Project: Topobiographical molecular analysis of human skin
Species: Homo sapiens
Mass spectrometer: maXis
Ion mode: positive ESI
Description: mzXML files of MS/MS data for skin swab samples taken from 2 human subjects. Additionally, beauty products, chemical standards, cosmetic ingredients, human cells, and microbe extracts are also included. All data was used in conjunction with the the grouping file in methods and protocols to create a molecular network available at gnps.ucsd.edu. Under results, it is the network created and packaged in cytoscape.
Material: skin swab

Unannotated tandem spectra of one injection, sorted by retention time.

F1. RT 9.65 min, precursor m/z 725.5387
	115.1131 207
	117.0881 124
	173.1545 224
	233.1753 102
	714.0391 193
	714.5428 124
	717.0269 93
	722.5517 685
	723.0532 999
	723.5516 537

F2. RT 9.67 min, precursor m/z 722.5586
	115.1117 56
	117.0918 51
	173.1530 167
	175.1292 50
	231.1979 37
	233.1764 65
	427.3079 35
	714.0410 51
	714.5400 36
	722.5525 999

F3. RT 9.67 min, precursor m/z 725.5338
	115.1117 123
	173.1519 227
	233.1740 104
	298.7432 85
	714.0390 91
	714.5421 71
	722.5539 906
	723.0533 999
	723.5568 628
	725.5309 650

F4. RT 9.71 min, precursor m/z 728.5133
	115.1107 44
	173.1519 84
	369.2654 52
	429.2855 48
	716.5091 45
	725.0311 480
	725.5328 999
	726.0319 450
	726.5377 188
	728.5129 200

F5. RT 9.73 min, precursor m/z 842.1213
	115.1129 183
	117.0891 107
	173.1541 294
	231.1956 141
	233.1750 154
	838.6357 818
	839.1402 999
	839.6423 560
	840.1442 204
	842.1152 520

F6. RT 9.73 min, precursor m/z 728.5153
	115.1131 75
	173.1530 117
	231.1950 53
	716.5194 50
	725.0294 716
	725.5306 999
	725.6625 41
	726.0319 576
	726.5360 261
	728.5110 200

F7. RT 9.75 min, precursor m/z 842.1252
	115.1111 104
	117.0905 110
	173.1522 309
	175.1323 134
	231.1937 156
	838.6339 702
	839.1383 999
	839.6356 757
	840.1386 262
	842.1146 455

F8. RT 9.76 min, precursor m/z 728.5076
	173.1547 45
	301.2162 33
	724.5612 51
	725.0291 826
	725.5320 999
	726.0307 552
	726.5323 276
	728.5085 185

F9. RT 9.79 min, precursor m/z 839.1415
	115.0770 57
	115.1127 157
	117.0888 125
	173.1519 319
	174.1621 100
	175.1345 63
	231.1929 88
	233.1769 115
	234.1877 64
	839.1378 999

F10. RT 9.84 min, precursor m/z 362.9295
	152.0971 242
	158.9624 424
	163.0726 999
	164.0800 484
	165.0863 242
	192.9429 282
	226.9534 726
	231.1637 242
	277.9267 293
	361.1954 232

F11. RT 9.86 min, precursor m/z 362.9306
	105.0338 419
	141.1148 338
	158.9632 783
	163.0748 999
	164.0741 419
	197.2000 297
	226.9539 257
	306.2609 297

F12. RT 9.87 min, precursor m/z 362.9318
	105.0330 999
	106.0363 426
	129.9969 311
	158.9663 672
	163.0744 753
	226.9521 262
	243.0941 311
	252.8840 344
	361.1885 344

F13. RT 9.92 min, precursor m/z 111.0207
	89.0092 225
	91.0040 215
	98.0122 304
	98.9594 539
	99.0155 235
	100.0127 999
	100.9557 235
	101.0110 617
	109.0189 274
	111.0212 274

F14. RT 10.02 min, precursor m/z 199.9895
	96.9622 296
	114.9725 318
	115.9791 359
	117.9361 209
	124.9680 263
	128.9510 593
	135.9470 329
	158.9610 999
	159.9688 278
	176.9743 410
